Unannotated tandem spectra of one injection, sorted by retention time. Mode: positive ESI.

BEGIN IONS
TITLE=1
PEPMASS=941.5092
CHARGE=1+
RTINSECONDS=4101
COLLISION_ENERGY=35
616.1409 59
731.5690 74
779.5982 68
793.2033 72
796.2480 90
812.6801 69
855.6351 84
899.5388 67
916.5861 89
925.6511 100
END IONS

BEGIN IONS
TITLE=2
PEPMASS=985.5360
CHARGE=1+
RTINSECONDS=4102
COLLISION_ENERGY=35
480.3705 85
659.7572 85
810.5222 48
840.2172 55
873.4880 40
888.3710 40
941.7991 79
942.6239 36
968.8300 100
973.3330 88
END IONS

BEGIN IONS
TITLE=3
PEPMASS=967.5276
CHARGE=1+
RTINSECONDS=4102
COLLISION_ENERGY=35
386.2947 84
513.5359 61
617.4401 52
629.7576 100
785.0189 96
844.3345 85
911.5998 76
928.8093 62
946.6412 96
958.2353 67
END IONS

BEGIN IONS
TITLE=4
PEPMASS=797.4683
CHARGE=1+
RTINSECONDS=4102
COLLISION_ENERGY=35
424.3654 32
425.3942 32
441.2243 47
442.3193 85
443.3766 27
582.3534 46
599.4628 27
600.4129 100
601.3774 56
667.4810 37
END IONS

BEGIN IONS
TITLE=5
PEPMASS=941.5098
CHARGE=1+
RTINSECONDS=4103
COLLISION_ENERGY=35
421.2324 27
439.3698 28
457.2837 30
569.4735 11
597.3948 84
603.0982 11
658.4776 13
778.8774 11
782.6591 11
795.1835 100
END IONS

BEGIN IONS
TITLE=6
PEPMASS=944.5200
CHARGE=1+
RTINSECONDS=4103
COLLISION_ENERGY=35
466.8336 43
566.5072 33
589.8112 41
731.4950 35
798.3710 40
877.7360 67
894.8032 28
906.7335 100
921.0188 48
925.6472 30
END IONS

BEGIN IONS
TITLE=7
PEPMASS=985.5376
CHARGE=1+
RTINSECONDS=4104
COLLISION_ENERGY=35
286.0833 69
639.5914 70
750.3444 64
839.5928 69
874.7473 98
899.1901 81
932.6595 85
941.6111 73
942.3682 85
950.3376 100
END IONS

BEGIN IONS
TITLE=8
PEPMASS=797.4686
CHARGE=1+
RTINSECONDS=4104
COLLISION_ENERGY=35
423.2463 25
424.3763 25
425.3182 23
441.3194 24
442.3263 29
443.3367 33
583.4622 19
599.1610 13
600.2953 39
601.3803 100
END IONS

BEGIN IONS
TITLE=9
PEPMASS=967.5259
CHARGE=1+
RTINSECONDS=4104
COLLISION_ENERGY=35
423.4313 39
623.7498 37
689.4349 49
698.8502 49
730.2773 49
805.8424 26
821.5800 100
852.7858 47
893.8907 65
931.6145 54
END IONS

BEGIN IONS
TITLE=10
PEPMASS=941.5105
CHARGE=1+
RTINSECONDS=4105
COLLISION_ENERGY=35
309.1322 31
421.3514 28
439.4391 56
597.4830 100
615.1458 62
662.7230 21
779.3514 24
795.3376 98
808.6077 15
923.6625 16
END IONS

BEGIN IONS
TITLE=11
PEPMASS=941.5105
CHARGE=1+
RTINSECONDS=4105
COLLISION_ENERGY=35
422.1310 45
439.2780 59
519.2400 45
596.7994 46
671.4367 56
773.9794 45
776.0381 75
796.0792 96
876.9636 100
924.2353 48
END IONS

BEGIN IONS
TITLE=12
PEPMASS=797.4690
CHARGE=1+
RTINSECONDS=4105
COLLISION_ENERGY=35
423.3695 35
425.3965 33
441.4990 35
442.3890 28
443.3315 38
583.4349 29
599.5450 27
600.5817 81
601.3893 100
619.2215 21
END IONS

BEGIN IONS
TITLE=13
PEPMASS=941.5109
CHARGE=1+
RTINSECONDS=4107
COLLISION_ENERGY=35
597.3535 56
598.5091 10
615.1599 18
632.9886 16
770.2763 9
795.2621 100
819.5849 7
858.8209 9
868.8508 16
923.2295 11
END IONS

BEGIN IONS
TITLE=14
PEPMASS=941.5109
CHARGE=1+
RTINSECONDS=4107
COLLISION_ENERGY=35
421.3303 17
439.3439 41
456.5345 14
597.3360 68
602.8426 7
615.0379 43
632.8259 12
778.9965 10
795.2086 100
796.3069 18
END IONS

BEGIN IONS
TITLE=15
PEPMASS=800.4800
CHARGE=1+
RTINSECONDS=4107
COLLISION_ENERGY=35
423.4284 22
425.5126 54
441.4380 20
442.4318 47
443.3560 18
582.6942 18
584.3701 43
600.4654 100
601.4484 72
602.3364 38
END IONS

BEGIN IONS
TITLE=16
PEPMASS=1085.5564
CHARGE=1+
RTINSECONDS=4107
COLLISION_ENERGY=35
658.4968 25
741.1119 26
784.5805 100
825.3341 24
939.7734 26
968.0205 47
1022.0221 77
1041.7927 51
1048.1414 84
1067.5187 74
END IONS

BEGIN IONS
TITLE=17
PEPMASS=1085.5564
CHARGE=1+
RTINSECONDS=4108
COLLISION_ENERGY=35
570.4816 66
657.4137 55
700.3921 67
860.4148 94
891.4681 67
918.1042 97
958.1754 56
984.8433 100
1036.8564 67
1051.8040 100
END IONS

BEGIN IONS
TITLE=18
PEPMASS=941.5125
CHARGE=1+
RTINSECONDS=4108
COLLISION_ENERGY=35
440.3666 34
441.0554 44
500.5939 48
539.6254 44
614.9293 47
757.5333 37
771.6840 28
796.5700 29
799.8151 66
854.6492 100
END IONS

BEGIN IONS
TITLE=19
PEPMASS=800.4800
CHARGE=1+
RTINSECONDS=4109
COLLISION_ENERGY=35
424.3765 27
441.3583 31
442.3632 30
443.3679 35
583.5125 20
584.4742 29
600.2806 39
601.3711 64
602.3663 100
618.3800 22
END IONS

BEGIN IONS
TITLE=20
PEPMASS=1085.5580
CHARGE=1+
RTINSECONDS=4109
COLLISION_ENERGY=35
428.6183 69
545.0558 100
979.8511 53
END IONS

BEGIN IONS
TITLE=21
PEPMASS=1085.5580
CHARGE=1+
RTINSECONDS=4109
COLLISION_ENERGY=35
474.2134 39
581.5109 14
628.4246 26
832.9390 52
938.9454 51
944.7693 50
977.7726 18
1003.0389 17
1007.9651 100
1014.5222 14
END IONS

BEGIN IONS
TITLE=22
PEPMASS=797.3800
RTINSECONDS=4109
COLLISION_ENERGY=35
405.2939 5
423.4075 51
441.3546 51
581.4774 24
599.3257 100
617.2300 14
END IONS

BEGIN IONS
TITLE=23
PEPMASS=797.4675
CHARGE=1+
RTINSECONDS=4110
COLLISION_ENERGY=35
405.4543 6
423.3419 48
441.2986 56
581.3653 21
599.3161 100
617.1723 15
END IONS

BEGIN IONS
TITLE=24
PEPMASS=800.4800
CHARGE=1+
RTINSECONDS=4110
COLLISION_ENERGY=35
423.3118 14
424.2985 35
425.4157 28
441.4712 24
443.3710 39
444.4064 23
584.3940 22
600.3310 100
601.2608 72
602.3288 84
END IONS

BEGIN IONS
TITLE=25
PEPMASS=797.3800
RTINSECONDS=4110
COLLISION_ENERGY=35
405.4309 8
423.3753 47
441.3063 57
581.5012 24
599.3073 100
617.2000 15
END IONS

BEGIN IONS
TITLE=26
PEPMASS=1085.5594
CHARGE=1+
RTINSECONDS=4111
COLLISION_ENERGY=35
606.3471 27
725.1636 34
774.2977 32
819.9043 57
946.8936 100
1011.6958 38
1054.5096 14
1068.7340 29
END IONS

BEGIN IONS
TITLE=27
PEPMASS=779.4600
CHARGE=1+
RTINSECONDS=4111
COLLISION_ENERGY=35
271.2232 4
405.3864 24
423.3887 100
498.9861 4
581.4445 74
598.6940 12
599.5314 6
682.6330 10
747.6861 4
761.5894 7
END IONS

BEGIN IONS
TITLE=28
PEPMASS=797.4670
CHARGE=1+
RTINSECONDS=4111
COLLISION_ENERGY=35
405.2715 8
423.3306 43
441.3563 62
581.4345 24
599.2727 100
617.0362 18
END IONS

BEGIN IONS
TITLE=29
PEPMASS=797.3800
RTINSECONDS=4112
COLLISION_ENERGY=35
405.4205 8
423.3117 47
441.2532 57
581.4324 25
599.2852 100
616.9401 17
END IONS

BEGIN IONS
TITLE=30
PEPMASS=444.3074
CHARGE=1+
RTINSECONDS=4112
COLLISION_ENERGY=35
287.3527 11
313.2607 26
327.2687 38
398.3085 40
426.2774 100
END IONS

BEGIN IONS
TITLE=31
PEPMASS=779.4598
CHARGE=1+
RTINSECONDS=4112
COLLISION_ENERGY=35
362.0413 10
411.1886 6
423.4143 83
535.5264 4
581.4245 100
599.4488 12
609.0932 15
615.3932 3
644.1466 8
721.9909 5
END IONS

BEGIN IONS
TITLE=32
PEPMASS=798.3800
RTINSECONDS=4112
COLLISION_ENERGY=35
405.4613 7
423.3620 42
441.3239 51
581.4189 20
599.3146 100
617.2754 16
END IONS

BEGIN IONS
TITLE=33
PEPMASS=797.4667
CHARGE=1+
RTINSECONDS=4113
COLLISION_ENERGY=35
405.3537 7
423.3255 44
441.3028 55
581.3434 20
599.2990 100
617.1393 15
END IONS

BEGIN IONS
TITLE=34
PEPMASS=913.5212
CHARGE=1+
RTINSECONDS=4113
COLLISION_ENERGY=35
497.9031 41
581.2855 49
599.3151 31
668.3254 24
723.4355 73
759.6158 32
797.1744 41
840.4737 43
850.1404 74
867.9207 100
END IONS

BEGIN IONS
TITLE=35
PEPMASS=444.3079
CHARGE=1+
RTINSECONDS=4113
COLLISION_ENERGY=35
301.1889 14
313.2958 16
327.2010 47
398.2090 37
426.3259 100
END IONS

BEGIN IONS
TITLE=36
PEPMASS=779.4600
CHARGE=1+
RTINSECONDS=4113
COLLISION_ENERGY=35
353.2216 35
440.9677 52
543.5326 28
549.7313 53
581.6135 100
599.0628 23
648.5466 82
END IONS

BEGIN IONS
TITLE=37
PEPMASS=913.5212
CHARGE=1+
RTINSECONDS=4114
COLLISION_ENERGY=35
325.8053 98
426.2885 100
481.3336 91
509.6824 68
561.9792 76
620.1002 73
742.5979 88
770.5150 98
801.7548 71
896.6398 68
END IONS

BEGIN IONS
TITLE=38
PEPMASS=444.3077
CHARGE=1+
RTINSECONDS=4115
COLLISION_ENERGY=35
287.2053 7
301.2498 23
313.3110 15
327.2559 53
398.2396 40
426.2492 100
END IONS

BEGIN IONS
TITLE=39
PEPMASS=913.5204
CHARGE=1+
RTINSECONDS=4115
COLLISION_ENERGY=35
528.4857 94
575.3886 58
599.6522 39
617.0169 65
667.2313 61
679.0150 79
797.4942 51
854.5604 81
895.6108 100
897.2124 77
END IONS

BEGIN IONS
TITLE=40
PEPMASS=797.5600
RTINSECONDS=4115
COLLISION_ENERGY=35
405.4403 7
423.3731 43
441.3668 54
581.4579 23
599.3011 100
617.0732 13
635.0422 3
END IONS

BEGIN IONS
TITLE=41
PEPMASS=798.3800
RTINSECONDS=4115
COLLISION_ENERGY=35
405.3781 5
423.3618 47
441.2754 57
581.3844 20
599.2870 100
617.1821 15
END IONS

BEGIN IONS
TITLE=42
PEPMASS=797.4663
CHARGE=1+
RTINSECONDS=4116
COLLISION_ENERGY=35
405.3434 7
423.3622 38
441.2866 59
581.3982 19
599.2924 100
616.9944 21
END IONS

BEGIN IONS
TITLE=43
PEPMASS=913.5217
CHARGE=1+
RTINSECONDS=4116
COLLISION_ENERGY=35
410.3594 32
441.1516 34
455.3499 46
635.1113 100
782.6812 28
794.8381 47
797.4468 47
801.4979 50
877.7958 31
894.6451 63
END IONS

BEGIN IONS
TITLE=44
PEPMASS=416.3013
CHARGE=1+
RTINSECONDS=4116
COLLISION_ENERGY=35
362.3663 6
380.3471 54
398.3792 100
END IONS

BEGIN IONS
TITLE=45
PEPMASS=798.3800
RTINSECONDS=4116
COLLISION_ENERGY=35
405.3918 7
423.3342 40
441.3155 55
581.4610 20
599.2930 100
617.2057 16
END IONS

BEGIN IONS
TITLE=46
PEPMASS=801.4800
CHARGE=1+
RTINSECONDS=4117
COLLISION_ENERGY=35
302.7952 21
423.3439 32
426.4410 29
443.0792 44
600.6790 65
602.9888 100
685.7300 24
698.2176 26
754.5481 19
783.3901 27
END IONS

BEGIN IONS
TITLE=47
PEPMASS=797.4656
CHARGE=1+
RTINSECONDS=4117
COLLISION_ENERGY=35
405.4600 6
423.3533 43
441.2994 58
581.4139 22
599.2953 100
616.5953 5
617.2870 15
634.9218 3
END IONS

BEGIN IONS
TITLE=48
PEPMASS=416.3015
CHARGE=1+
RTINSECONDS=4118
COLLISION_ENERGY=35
362.2796 5
380.3794 53
398.2755 100
END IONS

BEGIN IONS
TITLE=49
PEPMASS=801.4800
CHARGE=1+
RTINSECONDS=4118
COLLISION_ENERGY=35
424.4200 29
425.4039 85
427.5134 34
442.3292 30
443.2303 44
444.5062 92
584.8950 52
601.6830 100
602.5986 47
603.4348 87
END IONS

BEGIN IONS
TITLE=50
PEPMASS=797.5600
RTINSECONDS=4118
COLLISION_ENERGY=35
405.3618 7
423.4041 43
440.7956 5
441.4125 56
581.3525 23
599.2991 100
617.0517 18
END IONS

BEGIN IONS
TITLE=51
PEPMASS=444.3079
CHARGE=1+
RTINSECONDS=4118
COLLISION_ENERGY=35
301.2748 21
302.3762 6
313.2390 5
327.2586 59
328.2615 23
398.3013 28
399.2558 15
426.2727 100
427.3042 48
END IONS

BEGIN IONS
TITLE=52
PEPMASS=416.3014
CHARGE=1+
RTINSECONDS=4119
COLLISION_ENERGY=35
362.3303 6
380.3810 51
398.3172 100
END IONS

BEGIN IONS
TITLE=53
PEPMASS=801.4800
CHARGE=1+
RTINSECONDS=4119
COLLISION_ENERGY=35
383.3998 25
423.4409 53
425.3636 89
443.3192 100
445.4282 41
601.2824 62
602.2808 92
603.3410 63
619.9338 24
638.9277 26
END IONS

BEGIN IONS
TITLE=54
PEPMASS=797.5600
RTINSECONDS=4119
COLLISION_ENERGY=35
405.3295 9
423.4234 47
441.2924 51
581.3489 22
599.2867 100
617.0750 17
END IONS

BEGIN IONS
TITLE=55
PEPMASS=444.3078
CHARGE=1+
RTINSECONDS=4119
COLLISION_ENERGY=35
301.2745 21
302.3084 6
327.2620 55
328.3490 15
398.2712 26
399.2874 10
426.2839 100
427.2773 33
END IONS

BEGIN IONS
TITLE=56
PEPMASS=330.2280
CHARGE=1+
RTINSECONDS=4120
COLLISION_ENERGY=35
193.1758 4
294.2356 3
312.2929 100
END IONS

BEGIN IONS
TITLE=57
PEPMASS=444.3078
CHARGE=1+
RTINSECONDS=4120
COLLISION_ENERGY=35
301.2793 24
302.3548 10
327.3037 59
328.3472 28
398.2126 23
399.3579 19
426.2976 100
427.3236 63
END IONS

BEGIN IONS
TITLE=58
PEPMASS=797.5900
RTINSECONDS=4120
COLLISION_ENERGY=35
405.4211 8
423.3524 41
441.3074 59
581.3607 25
599.3037 100
617.0077 17
END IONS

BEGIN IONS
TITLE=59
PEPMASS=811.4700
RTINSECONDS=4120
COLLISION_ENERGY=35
212.2329 38
492.2157 69
540.4473 27
591.2148 55
608.3654 62
610.3596 49
629.9844 71
679.4316 40
758.0107 100
764.6467 91
END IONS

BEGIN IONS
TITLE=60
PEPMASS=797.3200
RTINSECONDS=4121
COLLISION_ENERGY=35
405.2914 6
423.4449 50
441.2874 56
581.4218 25
599.2502 100
616.6463 4
617.2557 12
END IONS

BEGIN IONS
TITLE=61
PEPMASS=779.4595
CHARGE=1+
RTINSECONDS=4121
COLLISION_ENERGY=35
421.4101 19
423.6583 46
424.4123 88
426.4323 22
456.7845 25
564.8173 30
581.6396 28
582.3806 100
594.5091 25
599.6136 40
END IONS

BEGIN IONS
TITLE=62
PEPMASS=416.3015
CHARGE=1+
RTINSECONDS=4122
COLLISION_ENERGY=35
305.1932 4
363.3763 6
381.3659 56
399.3150 100
END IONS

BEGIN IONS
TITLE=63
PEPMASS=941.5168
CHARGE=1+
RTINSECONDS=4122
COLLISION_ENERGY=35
405.9060 14
755.0121 33
760.4968 100
797.0855 69
824.1581 24
END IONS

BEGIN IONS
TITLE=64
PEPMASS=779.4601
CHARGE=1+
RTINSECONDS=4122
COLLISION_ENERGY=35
405.3348 28
450.5260 15
598.2403 26
666.3046 35
762.0034 100
END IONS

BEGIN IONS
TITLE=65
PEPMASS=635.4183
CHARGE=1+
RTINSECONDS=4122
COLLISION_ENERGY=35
419.3079 6
420.9094 4
488.2944 8
494.1775 100
530.8600 6
533.5860 14
603.4556 14
605.7247 12
617.3690 18
END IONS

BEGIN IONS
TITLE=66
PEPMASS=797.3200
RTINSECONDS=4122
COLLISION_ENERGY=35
405.4099 6
423.4103 47
441.3702 56
581.3347 23
599.3015 100
616.9615 18
END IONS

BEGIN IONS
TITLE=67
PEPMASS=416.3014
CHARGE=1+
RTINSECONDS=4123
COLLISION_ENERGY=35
363.3483 5
381.3124 52
399.2113 100
END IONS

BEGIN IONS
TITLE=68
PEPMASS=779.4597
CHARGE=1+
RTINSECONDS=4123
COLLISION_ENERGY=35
325.3044 36
336.2417 24
346.2790 22
391.4592 50
424.4257 59
499.1835 17
581.7976 82
582.4413 100
618.6204 47
687.4772 22
END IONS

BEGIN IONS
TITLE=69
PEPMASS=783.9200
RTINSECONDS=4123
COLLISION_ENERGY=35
409.1486 50
440.5112 100
765.5715 17
END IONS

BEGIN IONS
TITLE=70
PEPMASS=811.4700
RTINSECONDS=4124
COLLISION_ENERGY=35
437.2935 43
454.4623 41
567.2736 93
625.2643 100
646.5695 31
680.2232 32
777.3442 11
789.9980 35
793.3783 39
794.6316 41
END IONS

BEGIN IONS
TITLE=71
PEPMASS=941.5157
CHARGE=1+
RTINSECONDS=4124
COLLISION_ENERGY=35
347.9596 32
752.6323 18
783.3768 27
793.0862 65
797.0239 16
817.5751 100
874.1216 75
909.5054 59
924.9760 38
925.8381 32
END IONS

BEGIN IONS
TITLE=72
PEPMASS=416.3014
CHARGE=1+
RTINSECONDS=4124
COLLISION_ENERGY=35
363.2439 7
381.3502 60
399.2451 100
END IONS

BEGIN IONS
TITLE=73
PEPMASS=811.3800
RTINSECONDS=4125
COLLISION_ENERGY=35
375.4558 30
396.4564 27
485.8091 22
581.7365 18
592.6846 57
620.0255 17
662.3674 29
717.7181 72
767.1518 100
794.2674 60
END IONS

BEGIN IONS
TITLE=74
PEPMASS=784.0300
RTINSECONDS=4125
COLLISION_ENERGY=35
407.2704 10
661.7656 44
694.3270 100
766.5566 9
768.2387 30
END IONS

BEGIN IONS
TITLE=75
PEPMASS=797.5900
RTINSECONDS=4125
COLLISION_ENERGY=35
405.3302 8
423.3275 42
441.3393 53
581.5107 21
599.2717 100
617.1199 13
END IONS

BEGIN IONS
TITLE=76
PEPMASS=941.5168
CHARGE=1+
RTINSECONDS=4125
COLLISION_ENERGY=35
355.8027 59
511.0077 31
925.4421 100
END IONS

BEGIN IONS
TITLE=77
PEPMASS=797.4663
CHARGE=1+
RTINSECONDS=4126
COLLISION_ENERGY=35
424.4333 26
425.4514 27
441.4240 15
442.3605 40
443.4019 40
583.4485 23
599.4714 27
600.5614 49
601.3434 100
618.9733 20
END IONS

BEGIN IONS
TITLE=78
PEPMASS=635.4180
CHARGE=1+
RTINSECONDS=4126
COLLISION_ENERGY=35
255.1811 33
271.0372 26
449.7548 39
512.3242 33
603.5164 44
616.9152 100
617.5396 82
END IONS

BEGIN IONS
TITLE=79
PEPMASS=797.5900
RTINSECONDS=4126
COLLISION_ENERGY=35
405.3740 8
423.3542 42
441.3033 60
581.3987 23
599.3100 100
616.5502 4
617.2457 14
END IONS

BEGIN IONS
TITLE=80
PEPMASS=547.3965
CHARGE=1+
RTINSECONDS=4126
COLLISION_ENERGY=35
156.1803 88
296.8784 56
416.4097 64
428.4456 40
472.6594 25
501.3738 100
503.5345 54
END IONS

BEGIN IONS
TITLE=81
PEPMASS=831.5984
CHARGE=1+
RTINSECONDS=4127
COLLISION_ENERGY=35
291.0850 21
732.5244 23
738.4493 100
END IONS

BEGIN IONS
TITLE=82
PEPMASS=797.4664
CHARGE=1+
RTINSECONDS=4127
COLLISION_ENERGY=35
423.3296 14
424.3859 16
425.3395 28
441.2603 20
442.3333 43
443.3879 45
599.2929 20
600.3149 42
601.3821 100
619.1295 14
END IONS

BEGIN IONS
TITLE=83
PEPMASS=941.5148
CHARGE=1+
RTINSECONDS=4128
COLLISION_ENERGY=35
421.4001 53
650.3784 34
780.3248 28
795.2711 26
827.2847 27
836.2469 27
879.4647 38
882.6360 29
923.6344 43
930.0303 100
END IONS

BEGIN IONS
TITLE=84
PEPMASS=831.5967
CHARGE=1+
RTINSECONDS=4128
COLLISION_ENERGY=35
242.9702 59
440.4393 33
465.3486 50
641.4393 79
652.5381 58
658.4263 54
672.2828 29
740.3235 73
813.4482 100
816.2529 44
END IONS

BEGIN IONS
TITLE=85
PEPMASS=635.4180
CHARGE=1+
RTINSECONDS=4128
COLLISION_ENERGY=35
275.0395 9
383.7903 8
493.0337 12
494.5107 100
563.2746 10
575.6342 33
603.6076 71
END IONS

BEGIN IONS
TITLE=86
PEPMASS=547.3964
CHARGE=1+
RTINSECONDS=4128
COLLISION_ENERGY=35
307.9199 4
321.2666 7
416.2722 100
511.4454 6
END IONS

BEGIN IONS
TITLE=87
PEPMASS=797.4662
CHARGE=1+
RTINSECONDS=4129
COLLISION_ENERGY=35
423.3948 24
424.3958 27
425.4855 29
441.3819 20
442.3193 27
443.4106 30
599.5359 19
600.4463 43
601.4236 100
619.2017 23
END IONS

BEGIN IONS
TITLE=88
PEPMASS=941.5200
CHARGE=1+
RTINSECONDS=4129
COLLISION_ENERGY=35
400.0845 47
633.3521 47
666.6339 56
693.5212 36
798.5192 100
810.7083 32
815.5814 85
860.2443 34
896.8182 63
898.1194 28
END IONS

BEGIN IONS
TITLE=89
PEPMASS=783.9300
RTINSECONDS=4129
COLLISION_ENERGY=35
327.0543 27
480.3981 22
668.4139 56
669.5682 57
709.0215 100
711.4531 68
END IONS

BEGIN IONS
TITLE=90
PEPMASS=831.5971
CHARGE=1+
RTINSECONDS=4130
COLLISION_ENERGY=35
348.4697 31
628.6088 26
677.4997 100
813.5153 92
END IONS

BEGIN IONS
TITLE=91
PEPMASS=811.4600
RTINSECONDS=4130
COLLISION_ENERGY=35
385.3297 54
455.4966 55
509.7158 64
532.0610 58
567.3596 92
613.0714 53
645.5907 61
647.4016 66
698.6805 100
750.5950 61
END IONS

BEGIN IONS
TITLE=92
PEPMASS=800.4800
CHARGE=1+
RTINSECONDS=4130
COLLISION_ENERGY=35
424.0364 41
441.5336 35
442.4102 82
443.4966 29
444.4896 46
584.4292 51
600.2822 56
601.5292 78
602.4570 100
620.3566 33
END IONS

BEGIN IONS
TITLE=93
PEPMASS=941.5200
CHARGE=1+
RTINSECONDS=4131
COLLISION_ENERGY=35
373.0051 58
597.4428 76
681.7596 66
682.3872 58
696.5314 99
798.3817 69
814.8427 100
845.1050 61
881.9081 76
895.1638 66
END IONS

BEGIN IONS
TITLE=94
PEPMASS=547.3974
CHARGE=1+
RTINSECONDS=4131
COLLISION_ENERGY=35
204.0199 4
331.6974 10
335.2708 7
398.2641 5
416.4670 100
426.2471 12
430.4051 6
434.3719 3
529.4338 26
537.8954 15
END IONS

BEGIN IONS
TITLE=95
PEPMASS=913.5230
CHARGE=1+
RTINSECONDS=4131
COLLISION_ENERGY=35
427.2903 46
472.1968 53
499.4521 51
771.2946 59
783.4288 47
874.5759 100
878.4219 46
895.7592 54
896.5829 45
904.9277 59
END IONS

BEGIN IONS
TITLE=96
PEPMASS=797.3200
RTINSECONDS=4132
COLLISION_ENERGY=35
365.1937 3
405.3433 9
423.3145 46
441.2607 53
581.4383 22
599.3138 100
617.0350 18
END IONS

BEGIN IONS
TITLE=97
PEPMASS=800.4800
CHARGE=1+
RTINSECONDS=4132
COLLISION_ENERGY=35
424.3891 40
425.2077 53
441.1802 33
442.3511 52
443.3776 32
582.5055 20
600.2281 55
601.3012 67
602.4302 100
619.9744 26
END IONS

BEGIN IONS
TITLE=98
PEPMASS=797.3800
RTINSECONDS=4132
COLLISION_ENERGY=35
405.4712 5
423.3651 44
441.2981 57
581.4352 22
599.2954 100
617.1517 15
END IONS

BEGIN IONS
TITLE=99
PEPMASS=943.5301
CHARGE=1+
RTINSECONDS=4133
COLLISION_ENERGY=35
586.2838 34
696.4552 67
733.8702 31
754.2593 44
804.9932 53
838.3827 36
853.5436 31
878.1183 44
926.3884 100
928.7277 53
END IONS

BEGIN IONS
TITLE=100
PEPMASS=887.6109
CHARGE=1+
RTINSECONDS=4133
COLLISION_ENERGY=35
428.3357 71
486.1540 62
722.2796 27
774.1816 68
801.7142 54
817.3000 33
821.7195 31
830.2900 35
851.4440 100
869.5237 28
END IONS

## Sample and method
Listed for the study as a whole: food metagenome, blank sample
Instrument: LTQ-FT (Thermo Fisher Scientific)
Sample: organism: food metagenome; food: Natto
Dataset: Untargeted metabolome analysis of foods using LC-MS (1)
